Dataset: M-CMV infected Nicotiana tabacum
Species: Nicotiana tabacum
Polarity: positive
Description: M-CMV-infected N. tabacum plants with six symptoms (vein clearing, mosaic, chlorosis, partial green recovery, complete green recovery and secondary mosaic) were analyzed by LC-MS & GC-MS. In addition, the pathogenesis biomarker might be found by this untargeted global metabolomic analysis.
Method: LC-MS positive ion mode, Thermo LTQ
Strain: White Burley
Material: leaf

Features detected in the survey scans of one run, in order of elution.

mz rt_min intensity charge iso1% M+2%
478.4 5.05 7.5e4 1 28 -
991.1 5.06 1.4e5 - - -
793.0 5.06 8.2e4 1 26 15
814.9 5.06 6.8e4 1 36 25
328.3 5.07 1.1e5 - - -
356.5 5.07 9.9e4 - - -
638.2 5.07 8.5e4 1 29 -
302.4 5.07 6.2e4 - - -
95.8 5.07 1.9e5 - - -
631.5 5.08 4.3e5 1 28 9
626.3 5.08 3.8e5 1 29 7
275.2 5.08 1.8e5 1 14 15
598.3 5.08 6.3e4 - - -
625.7 5.09 7.3e4 - - -
344.4 5.09 6.2e4 - - -
567.5 5.10 6.4e4 1 43 -
358.6 5.11 1.0e5 - - -
312.3 5.11 7.8e4 - - -
715.6 5.11 6.6e4 1 44 25
332.1 5.12 3.3e5 - - -
337.3 5.12 2.0e5 - - -
345.4 5.12 1.4e5 - - -
287.4 5.12 9.4e4 - - -
294.2 5.12 7.3e4 - - -
432.2 5.13 2.9e6 1 26 4
437.4 5.13 5.9e5 1 27 5
431.5 5.13 2.9e5 - - -
851.1 5.13 2.8e5 1 38 10
845.8 5.13 2.1e5 - - -
415.4 5.13 9.1e4 1 29 -
248.2 5.14 1.1e5 - - -
846.5 5.14 8.8e4 - - -
757.2 5.14 6.3e4 - - -
303.3 5.15 1.6e5 - - -
343.4 5.15 1.5e5 1 24 -
657.5 5.15 1.4e5 1 35 -
652.2 5.15 1.3e5 - - -
305.3 5.15 9.9e4 - - -
673.5 5.15 8.3e4 1 42 -
335.4 5.15 7.4e4 - - -
338.2 5.15 7.2e4 - - -
639.6 5.15 9.7e4 - - -
612.2 5.15 9.3e4 1 42 -
617.5 5.15 7.5e4 1 39 16
357.3 5.15 6.4e4 - - -
640.2 5.17 1.6e6 1 32 8
645.5 5.17 1.4e6 1 32 7
443.3 5.17 6.3e4 - - -
96.0 5.18 2.2e5 - - -
328.3 5.18 9.0e4 - - -
333.4 5.18 7.5e4 - - -
287.3 5.19 1.1e5 - - -
305.3 5.19 9.3e4 - - -
468.7 5.19 7.7e4 - - -
687.5 5.21 3.8e5 1 31 11
591.5 5.21 1.6e5 1 50 -
682.3 5.21 1.3e5 1 36 -
244.1 5.21 1.2e5 1 21 -
299.4 5.22 1.6e5 1 23 -
654.2 5.22 1.6e6 1 29 8
659.5 5.22 1.4e6 1 33 8
378.1 5.24 1.0e5 - - -
646.3 5.24 9.7e4 - - -
324.5 5.24 9.2e6 1 21 2
323.5 5.24 1.4e6 - - -
346.4 5.24 1.2e6 1 26 2
669.5 5.24 3.6e5 1 43 -
648.3 5.24 3.0e5 - - -
345.5 5.24 2.2e5 - - -
322.4 5.24 1.4e5 - - -
377.6 5.24 1.2e5 - - -
343.4 5.24 6.4e4 - - -
344.4 5.24 6.2e4 - - -
296.3 5.26 8.5e4 1 33 -
607.5 5.26 2.0e5 1 42 13
235.2 5.26 1.0e5 1 23 -
701.5 5.27 2.7e5 1 36 13
340.3 5.27 2.5e5 1 28 -
671.6 5.27 1.9e5 1 38 24
339.6 5.27 1.3e5 - - -
666.3 5.27 1.2e5 1 40 -
696.2 5.27 7.8e4 1 52 22
249.3 5.28 1.0e5 1 22 -
338.5 5.29 3.8e5 - - -
359.6 5.29 1.0e5 - - -
360.3 5.30 4.4e5 1 25 -
365.3 5.30 2.4e5 1 25 14
86.8 5.30 2.2e5 - - -
96.1 5.30 1.5e5 - - -
255.4 5.31 7.4e5 1 17 3
277.3 5.31 1.0e5 - - -
220.2 5.32 1.1e5 1 22 -
279.1 5.33 3.3e6 1 16 3
301.3 5.33 6.7e5 1 20 -
579.0 5.33 6.1e5 1 30 9
509.4 5.33 3.6e5 1 25 -
504.2 5.33 2.3e5 1 35 6
573.6 5.33 1.4e5 - - -
293.2 5.33 9.6e4 - - -
271.3 5.34 1.0e5 - - -
289.3 5.34 9.9e4 - - -
578.3 5.34 8.9e4 - - -
288.3 5.34 7.8e4 - - -
554.8 5.35 1.8e5 - - -
399.4 5.36 1.1e5 1 30 -
315.3 5.36 8.1e4 - - -
310.2 5.39 7.8e4 1 28 -
699.6 5.40 1.3e6 1 39 12
694.2 5.40 6.2e5 1 41 8
353.3 5.40 6.2e4 - - -
295.3 5.40 1.2e5 - - -
289.3 5.41 3.9e6 1 24 4
329.4 5.41 1.7e6 1 21 3
271.3 5.41 1.2e6 1 23 10
636.3 5.41 3.9e5 1 18 5
559.6 5.41 3.6e5 1 46 8
303.4 5.41 2.3e5 - - -
634.3 5.41 1.8e5 - - -
577.5 5.41 1.5e5 1 57 17
587.5 5.41 7.6e4 1 27 -
397.3 5.41 7.1e4 1 27 -
403.2 5.41 6.3e4 - - -
306.2 5.42 3.2e5 1 27 6
325.1 5.42 1.9e5 1 11 -
634.7 5.42 1.7e5 - - -
324.2 5.42 4.9e5 - - -
323.5 5.42 1.1e5 - - -
304.2 5.43 7.7e5 1 19 -
309.3 5.43 1.1e5 - - -
518.5 5.43 6.7e4 1 30 -
287.0 5.44 8.4e4 - - -
537.6 5.45 5.2e5 1 27 9
932.5 5.45 4.0e5 1 52 18
532.3 5.45 3.8e5 1 31 -
860.6 5.45 1.2e5 1 44 -
907.7 5.45 9.7e4 1 47 -
937.9 5.46 1.3e6 1 50 17
297.2 5.46 1.3e5 1 26 -
931.7 5.46 7.8e4 - - -
701.7 5.47 1.8e5 1 36 -
696.3 5.47 8.2e4 1 67 -
717.7 5.47 6.6e4 - - -
634.7 5.48 1.2e5 - - -
316.2 5.48 9.5e4 - - -
299.3 5.48 8.3e4 - - -
289.3 5.49 2.5e6 1 22 3
329.4 5.49 1.2e6 1 22 3
635.3 5.49 1.1e6 1 38 -
271.3 5.49 8.6e5 1 22 3
306.1 5.49 8.4e5 1 16 3
559.6 5.49 1.5e5 1 51 -
303.4 5.49 1.0e5 - - -
794.4 5.50 9.3e5 1 46 13
619.5 5.50 6.3e4 - - -
799.8 5.51 1.1e6 1 45 16
520.6 5.51 1.6e5 1 33 -
793.8 5.51 1.1e5 - - -
542.5 5.51 7.0e4 1 27 -
745.7 5.51 1.7e5 1 45 -
963.9 5.51 6.6e4 - - -
654.3 5.52 3.7e5 1 49 14
379.2 5.52 2.1e5 1 31 7
637.4 5.52 2.1e5 1 38 19
601.5 5.52 1.1e5 1 40 16
933.8 5.52 6.4e4 1 68 -
723.7 5.53 1.0e5 1 34 15
96.0 5.53 9.6e4 - - -
677.7 5.53 8.8e4 1 58 -
423.4 5.53 8.1e4 1 23 20
324.2 5.53 7.1e4 - - -
520.5 5.55 1.3e5 - - -
764.4 5.56 3.8e6 1 45 11
769.8 5.56 1.7e6 1 46 14
585.7 5.56 4.7e5 1 38 9
763.7 5.56 4.2e5 - - -
316.2 5.57 7.9e4 - - -
885.7 5.58 4.2e5 1 61 27
320.2 5.58 4.1e5 1 22 4
325.4 5.58 3.3e5 1 18 5
908.7 5.58 1.1e5 - - -
626.3 5.58 6.9e4 - - -
963.9 5.58 6.1e4 1 80 -
801.8 5.59 7.5e4 1 60 -
845.8 5.59 6.9e4 1 39 -
843.8 5.60 6.5e4 1 64 -
907.7 5.60 1.8e5 - - -
717.7 5.60 8.8e4 1 46 -
758.2 5.60 6.3e4 1 69 -
332.3 5.61 9.1e4 1 29 -
865.7 5.62 1.2e5 1 44 -
721.9 5.62 6.5e4 1 53 -
496.6 5.63 2.7e5 1 33 -
518.6 5.63 1.5e5 1 32 -
699.7 5.63 1.4e5 - - -
377.5 5.63 8.8e4 - - -
372.3 5.63 1.5e5 1 21 -
991.9 5.63 1.0e5 1 57 30
959.8 5.65 3.3e6 1 54 18
953.9 5.65 4.6e5 - - -
444.3 5.65 9.7e4 1 29 -
954.5 5.66 1.8e6 1 52 17
613.7 5.66 1.7e5 1 34 11
536.2 5.68 1.4e5 1 54 -
412.3 5.69 2.4e5 1 30 8
792.4 5.69 1.2e5 1 61 -
797.8 5.70 2.5e5 1 52 20
96.1 5.70 7.6e4 - - -
785.8 5.71 1.5e5 1 51 -
907.7 5.71 6.1e4 1 63 -
601.6 5.72 2.6e5 1 43 13
600.8 5.72 9.5e4 - - -
256.4 5.73 4.0e5 1 16 -
829.8 5.73 2.8e5 1 57 -
306.1 5.73 1.8e5 1 19 -
289.3 5.73 1.3e5 1 19 -
278.5 5.73 1.0e5 - - -
951.9 5.73 8.1e4 1 66 -
271.3 5.73 9.8e4 1 24 13
357.5 5.73 9.4e4 1 34 -
612.5 5.73 9.4e4 - - -
686.2 5.73 7.7e4 - - -
824.4 5.73 6.3e4 - - -
745.7 5.73 6.2e4 1 50 -
975.8 5.74 9.1e4 1 54 -
827.8 5.75 8.1e4 1 82 -
783.8 5.75 1.6e5 1 53 -
282.4 5.76 3.0e5 1 26 -
630.5 5.76 2.1e5 1 54 15
304.2 5.76 7.4e4 - - -
635.7 5.77 2.0e5 1 29 11
551.5 5.77 9.4e4 - - -
721.8 5.77 9.2e4 - - -
348.3 5.77 5.4e6 1 21 3
353.4 5.77 4.8e6 1 19 3
683.0 5.77 4.3e6 1 33 9
331.3 5.77 6.2e5 1 18 4
681.9 5.77 4.4e5 - - -
421.2 5.77 1.2e5 1 22 14
313.5 5.77 1.0e5 1 26 -
797.8 5.77 7.0e4 - - -
916.5 5.79 7.2e4 - - -
601.6 5.79 3.0e5 1 43 10
228.3 5.80 8.3e4 - - -
374.3 5.82 9.8e4 1 38 -
379.5 5.82 7.8e4 1 25 12
609.6 5.82 6.7e4 - - -
779.8 5.82 1.4e5 1 44 -
778.8 5.83 9.1e4 - - -
916.1 5.83 7.3e4 - - -
756.7 5.84 1.7e5 1 51 17
766.4 5.86 1.4e6 1 44 13
771.8 5.86 1.4e6 1 47 15
782.8 5.86 3.0e5 1 45 -
228.2 5.86 1.8e5 1 12 -
587.7 5.86 8.2e4 1 32 13
813.8 5.87 2.3e5 1 50 17
808.0 5.87 7.9e4 1 63 -
429.6 5.87 9.0e4 1 38 -
770.5 5.87 7.8e4 - - -
808.4 5.87 6.8e4 1 72 -
518.3 5.88 6.4e4 - - -
96.1 5.89 1.2e5 - - -
785.8 5.89 6.5e4 - - -
935.8 5.90 9.4e4 1 59 -
775.8 5.90 1.7e5 1 49 17
700.6 5.91 1.9e5 - - -
551.6 5.93 5.1e5 1 39 9
599.5 5.93 3.6e5 1 40 14
811.8 5.93 3.2e5 1 51 -
568.6 5.93 1.9e5 1 44 13
550.9 5.93 8.5e4 - - -
567.5 5.93 7.5e4 - - -
653.6 5.93 7.3e4 1 50 18
806.2 5.94 7.8e4 1 40 -
598.7 5.94 7.6e4 - - -
680.2 5.96 1.9e5 1 43 13
701.6 5.96 9.5e4 1 46 -
663.6 5.97 2.6e5 1 51 20
939.9 5.97 2.2e5 1 53 20
381.5 5.97 9.5e4 1 18 -
284.5 5.97 2.8e5 1 19 7
961.9 5.97 1.5e5 1 58 25
956.5 5.99 1.2e5 1 58 21
688.5 5.99 7.3e4 - - -
791.8 5.99 1.1e6 - - -
792.4 6.00 5.0e6 1 45 13
613.7 6.00 8.5e5 1 37 10
391.2 6.00 2.4e5 1 27 7
934.4 6.01 1.1e5 1 58 22
797.8 6.02 2.9e6 1 46 14
696.7 6.02 6.7e4 1 55 19
376.3 6.03 5.4e6 1 22 3
739.1 6.03 5.0e6 1 29 5
381.5 6.03 2.7e6 1 22 4
359.3 6.03 6.9e5 1 22 4
341.5 6.03 1.3e5 1 23 -
713.8 6.03 1.1e5 - - -
714.4 6.04 5.7e5 1 42 17
737.8 6.04 2.8e5 - - -
736.9 6.04 2.4e5 - - -
770.5 6.04 1.6e5 1 51 15
602.5 6.06 1.1e5 1 42 9
796.4 6.07 4.9e5 - - -
775.8 6.07 3.3e5 1 46 15
699.7 6.07 8.2e4 - - -
916.6 6.07 7.8e4 1 52 -
801.8 6.08 2.0e6 1 48 -
700.5 6.08 2.3e5 1 51 -
593.6 6.09 2.7e5 1 36 11
747.8 6.09 1.1e5 1 53 21
965.9 6.10 2.9e5 1 52 25
785.9 6.10 9.5e4 1 73 -
814.6 6.11 2.4e5 1 15 -
395.3 6.12 1.4e7 1 22 4
811.2 6.12 7.6e6 1 38 -
411.9 6.12 4.2e5 - - -
809.9 6.12 3.3e5 - - -
411.3 6.12 1.6e5 - - -
410.4 6.12 1.0e5 - - -
810.5 6.12 2.0e6 - - -
807.0 6.12 1.9e6 - - -
417.5 6.12 5.7e5 1 28 4
714.4 6.12 3.8e5 1 37 11
809.2 6.12 1.7e5 - - -
826.7 6.12 1.6e5 1 52 -
589.5 6.15 3.2e5 1 44 13
612.4 6.15 7.8e4 1 45 -
700.6 6.16 2.0e5 - - -
960.5 6.16 9.9e4 - - -
965.9 6.16 2.4e5 1 56 22
987.8 6.17 8.5e4 1 59 26
916.5 6.17 6.9e4 1 76 -
699.8 6.18 1.2e5 - - -
701.6 6.19 8.7e4 - - -
610.5 6.19 6.7e5 1 36 -
615.7 6.19 6.8e4 1 53 -
594.2 6.22 7.9e4 - - -
931.8 6.22 4.5e5 1 60 19
926.5 6.22 3.7e5 1 56 17
925.8 6.22 6.6e4 - - -
594.4 6.23 6.8e4 1 46 17
742.5 6.24 8.6e4 1 51 27
840.5 6.24 7.3e4 - - -
769.5 6.25 7.3e5 - - -
773.8 6.25 4.4e5 1 48 18
890.5 6.25 8.7e4 - - -
160.9 6.25 8.2e4 - - -
764.4 6.26 6.5e4 1 61 28
768.5 6.27 1.5e6 - - -
780.7 6.27 3.0e5 1 42 15
770.5 6.27 2.1e5 1 23 7
589.7 6.27 6.8e4 - - -
767.8 6.28 3.3e5 - - -
198.9 6.33 8.2e4 - - -
205.1 6.33 7.4e4 1 21 -
182.0 6.35 9.5e4 - - -
96.8 6.38 9.4e5 - - -
95.6 6.38 7.0e4 - - -
198.1 6.39 8.5e4 - - -
195.8 6.42 2.3e5 1 19 -
